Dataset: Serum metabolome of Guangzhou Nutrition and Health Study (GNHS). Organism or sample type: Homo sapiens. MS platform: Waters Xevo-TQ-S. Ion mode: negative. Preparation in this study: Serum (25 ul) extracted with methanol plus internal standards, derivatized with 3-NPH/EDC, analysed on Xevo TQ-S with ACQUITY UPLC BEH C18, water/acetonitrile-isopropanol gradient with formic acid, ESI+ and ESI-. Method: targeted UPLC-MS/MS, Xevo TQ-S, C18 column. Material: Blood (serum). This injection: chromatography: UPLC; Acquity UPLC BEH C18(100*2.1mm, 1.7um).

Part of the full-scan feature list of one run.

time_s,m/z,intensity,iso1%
765,472.300,3.3e4,-
771,428.300,4.4e3,-
773,416.100,7.0e3,-
773,421.300,3.7e4,-
775,466.300,6.1e4,-
779,390.300,1.3e6,-
779,472.300,4.4e4,-
783,416.100,1.4e6,-
